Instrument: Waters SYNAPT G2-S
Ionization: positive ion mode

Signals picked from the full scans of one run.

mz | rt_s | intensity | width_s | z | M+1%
268.112 | 309 | 9.6e2 | 6 | - | -
396.238 | 311 | 2.4e3 | 4 | - | -
301.108 | 311 | 1.2e3 | 8 | - | -
527.170 | 311 | 1.2e3 | 4 | - | -
240.160 | 312 | 2.8e3 | 4 | - | -
163.040 | 313 | 8.2e2 | 8 | - | -
344.153 | 314 | 1.8e3 | 11 | - | -
285.075 | 316 | 5.9e3 | 5 | - | -
241.075 | 322 | 3.0e3 | 5 | - | -
287.119 | 322 | 2.3e3 | 5 | - | -
344.153 | 326 | 7.0e3 | 6 | 1 | 18
271.060 | 329 | 4.5e3 | 5 | - | -
372.168 | 331 | 1.6e3 | 5 | - | -
727.365 | 332 | 2.7e3 | 4 | - | -
144.993 | 332 | 7.1e2 | 8 | - | -
263.163 | 333 | 1.1e3 | 4 | - | -
279.158 | 334 | 1.0e3 | 5 | - | -
177.164 | 337 | 4.3e3 | 6 | - | -
411.199 | 338 | 1.9e3 | 8 | - | -
279.094 | 338 | 1.4e3 | 64 | - | -
251.164 | 342 | 3.0e3 | 5 | - | -
301.071 | 343 | 5.1e3 | 6 | - | -
244.155 | 344 | 7.7e3 | 4 | - | -
266.137 | 344 | 3.8e3 | 4 | - | -
304.122 | 345 | 4.5e3 | 4 | - | -
221.154 | 345 | 1.5e3 | 7 | - | -
109.102 | 346 | 1.1e3 | 4 | - | -
1103.490 | 351 | 7.4e3 | 4 | - | -
982.752 | 351 | 7.0e3 | 9 | - | -
1096.605 | 351 | 7.0e3 | 8 | - | -
1172.458 | 351 | 5.2e3 | 9 | - | -
1104.667 | 351 | 5.2e3 | 11 | - | -
1043.459 | 351 | 5.1e3 | 5 | - | -
1037.417 | 351 | 4.6e3 | 9 | - | -
1166.957 | 352 | 7.4e3 | 11 | - | -
1107.313 | 352 | 7.1e3 | 11 | 1 | 85
1047.518 | 352 | 6.6e3 | 12 | - | -
1103.428 | 352 | 6.4e3 | 8 | - | -
1103.604 | 352 | 6.3e3 | 7 | - | -
1180.335 | 352 | 6.2e3 | 6 | - | -
1105.608 | 352 | 6.1e3 | 5 | - | -
1045.688 | 352 | 5.8e3 | 7 | - | -
1172.268 | 352 | 5.6e3 | 8 | - | -
1046.796 | 352 | 5.5e3 | 10 | - | -
984.119 | 353 | 7.7e3 | 7 | - | -
1045.963 | 353 | 7.4e3 | 10 | - | -
1099.486 | 353 | 7.2e3 | 7 | - | -
1038.351 | 353 | 7.0e3 | 10 | 2 | 149
1173.578 | 353 | 6.8e3 | 5 | - | -
984.067 | 353 | 6.8e3 | 10 | - | -
1105.430 | 353 | 6.4e3 | 8 | - | -
1045.742 | 353 | 6.3e3 | 6 | 3 | 99
891.157 | 353 | 6.3e3 | 7 | - | -
1035.905 | 353 | 6.2e3 | 4 | - | -
1167.584 | 353 | 6.0e3 | 4 | 2 | 125
1109.020 | 353 | 5.8e3 | 9 | - | -
892.110 | 353 | 5.6e3 | 10 | - | -
1046.575 | 353 | 5.5e3 | 7 | - | -
1171.395 | 353 | 5.0e3 | 12 | - | -
1043.630 | 353 | 4.3e3 | 10 | - | -
1107.608 | 354 | 7.5e3 | 10 | - | -
1176.646 | 354 | 7.1e3 | 10 | - | -
891.015 | 354 | 7.0e3 | 7 | - | -
1177.397 | 354 | 6.8e3 | 8 | 1 | 101
1171.581 | 354 | 6.8e3 | 10 | - | -
936.012 | 354 | 6.8e3 | 8 | - | -
1111.197 | 354 | 6.6e3 | 8 | - | -
1107.724 | 354 | 6.5e3 | 8 | - | -
1107.901 | 354 | 6.3e3 | 10 | - | -
1110.964 | 354 | 6.1e3 | 8 | - | -
1180.205 | 354 | 5.9e3 | 7 | - | -
1109.193 | 354 | 5.8e3 | 8 | - | -
1177.208 | 354 | 5.7e3 | 11 | - | -
1108.963 | 354 | 5.7e3 | 9 | - | -
1107.491 | 354 | 5.6e3 | 11 | - | -
1046.353 | 354 | 5.4e3 | 9 | - | -
1049.075 | 354 | 5.0e3 | 9 | - | -
1111.783 | 354 | 5.0e3 | 9 | - | -
1177.023 | 354 | 4.7e3 | 12 | 2 | 123
1050.130 | 357 | 7.0e3 | 8 | - | -
891.059 | 357 | 6.9e3 | 6 | - | -
1107.547 | 357 | 5.9e3 | 10 | - | -
1167.892 | 358 | 4.9e3 | 8 | - | -
1097.713 | 371 | 7.4e3 | 13 | - | -
1166.264 | 371 | 4.3e3 | 15 | - | -
1050.743 | 374 | 7.5e3 | 6 | - | -
1166.324 | 374 | 7.2e3 | 7 | - | -
982.273 | 376 | 7.3e3 | 8 | - | -
1039.342 | 376 | 6.8e3 | 6 | - | -
1037.009 | 376 | 5.0e3 | 8 | - | -
984.856 | 377 | 5.4e3 | 8 | - | -
1036.847 | 378 | 5.1e3 | 15 | - | -
985.853 | 380 | 1.5e3 | 5 | - | -
1166.214 | 381 | 4.9e3 | 6 | - | -
1181.596 | 381 | 4.6e3 | 6 | - | -
1169.894 | 381 | 1.7e3 | 9 | - | -
982.224 | 382 | 1.4e3 | 20 | - | -
1166.583 | 383 | 7.4e3 | 10 | - | -
1076.666 | 383 | 3.7e3 | 10 | - | -
1097.601 | 383 | 3.2e3 | 8 | - | -
